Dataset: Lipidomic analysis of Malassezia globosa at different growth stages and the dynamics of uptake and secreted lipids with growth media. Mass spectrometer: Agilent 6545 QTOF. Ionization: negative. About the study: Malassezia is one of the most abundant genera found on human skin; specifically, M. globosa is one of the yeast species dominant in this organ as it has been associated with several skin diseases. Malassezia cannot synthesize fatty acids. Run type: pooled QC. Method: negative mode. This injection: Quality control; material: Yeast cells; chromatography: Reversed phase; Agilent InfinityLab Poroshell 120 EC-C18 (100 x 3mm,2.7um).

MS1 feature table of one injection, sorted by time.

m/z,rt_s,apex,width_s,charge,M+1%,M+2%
149.007,515,1.2e3,6,-,-,-
841.178,515,1.0e3,3,-,-,-
824.182,515,1.3e3,4,-,-,-
755.176,515,1.0e3,4,-,-,-
247.024,516,1.9e3,4,-,-,-
136.863,516,1.5e3,3,-,-,-
161.004,517,1.2e3,3,-,-,-
104.997,517,1.4e3,5,-,-,-
175.003,517,3.2e3,48,-,-,-
249.021,517,2.0e3,3,-,-,-
221.025,518,1.1e3,3,-,-,-
105.017,519,1.6e3,8,-,-,-
470.280,520,1.3e3,4,-,-,-
658.506,520,1.9e3,3,-,-,-
149.010,520,1.5e3,3,-,-,-
458.282,520,1.4e3,4,-,-,-
418.325,520,1.3e3,3,-,-,-
459.329,520,3.2e3,3,1,32,-
313.079,520,2.8e3,3,1,34,-
223.029,520,2.4e3,3,-,-,-
745.612,520,2.3e3,4,1,68,21
109.041,520,1.5e3,7,-,-,-
311.170,521,2.2e3,7,-,-,-
293.179,521,1.8e3,5,-,-,-
416.326,521,1.2e3,3,-,-,-
415.270,521,1.2e3,4,-,-,-
725.644,521,1.1e3,3,1,57,-
479.359,521,3.1e3,3,1,35,-
487.289,521,2.2e3,3,-,-,-
465.342,521,1.4e3,3,-,-,-
567.539,521,1.2e3,2,1,57,-
442.286,521,2.5e3,5,-,-,-
417.323,522,2.7e3,4,-,-,-
281.249,522,1.2e3,7,-,-,-
486.292,522,2.0e3,6,-,-,-
471.278,522,1.4e3,6,1,50,-
459.278,523,1.5e3,6,-,-,-
177.016,523,1.1e3,8,-,-,-
201.023,524,2.1e3,8,-,-,-
186.007,524,1.8e3,4,-,-,-
355.324,524,1.1e3,4,-,-,-
187.004,525,1.8e3,7,-,-,-
219.029,525,1.4e3,5,-,-,-
104.997,525,1.4e3,5,-,-,-
174.007,525,2.0e3,8,-,-,-
247.025,525,1.6e3,6,-,-,-
175.021,525,1.5e3,8,-,-,-
982.990,526,2.6e3,6,1,26,-
246.027,526,1.3e3,6,-,-,-
104.021,526,1.0e3,5,-,-,-
249.021,526,2.1e3,7,-,-,-
113.003,527,1.1e3,7,-,-,-
175.003,527,2.8e3,8,-,-,-
559.330,528,1.0e3,4,-,-,-
233.009,528,2.3e3,6,-,-,-
103.002,528,1.7e3,3,-,-,-
531.317,528,1.2e3,9,-,-,-
221.026,528,1.1e3,4,-,-,-
207.011,528,1.1e3,7,-,-,-
202.999,528,1.1e3,3,-,-,-
710.539,529,2.7e3,5,1,65,-
734.538,529,1.9e3,3,-,-,-
156.014,529,1.3e3,6,-,-,-
530.319,529,1.2e3,3,-,-,-
461.329,530,1.1e3,1,-,-,-
645.512,530,2.3e3,4,-,-,-
149.010,530,1.2e3,5,-,-,-
417.323,530,2.3e3,7,-,-,-
313.079,530,1.9e3,5,-,-,-
684.524,531,3.1e3,4,1,58,21
465.343,531,2.1e3,3,-,-,-
223.029,532,1.9e3,6,-,-,-
218.928,532,1.4e3,2,-,-,-
293.179,532,2.8e3,3,1,28,-
115.921,532,2.2e3,4,-,-,-
421.228,532,1.7e3,3,-,-,-
493.375,532,1.4e3,3,-,-,-
335.013,532,1.1e3,4,-,-,-
143.901,532,2.1e3,3,-,-,-
139.007,532,1.9e3,5,-,-,-
255.234,532,1.9e3,3,-,-,-
337.207,532,1.5e3,3,-,-,-
466.348,532,1.2e3,1,-,-,-
186.956,532,1.2e3,2,-,-,-
132.868,533,2.8e3,13,-,-,-
239.060,533,2.3e3,5,-,-,-
132.923,533,1.8e3,6,-,-,-
265.148,533,1.7e3,3,-,-,-
451.294,533,1.6e3,5,1,28,-
105.017,536,1.7e3,6,-,-,-
136.862,536,1.7e3,2,-,-,-
485.319,536,1.1e3,4,-,-,-
516.324,537,1.5e3,8,-,-,-
281.249,537,1.1e3,3,-,-,-
219.048,538,1.1e3,3,-,-,-
170.833,538,2.2e3,4,-,-,-
116.026,538,1.1e3,2,-,-,-
207.010,538,1.0e3,4,-,-,-
174.024,538,1.5e3,8,-,-,-
156.014,539,1.3e3,3,-,-,-
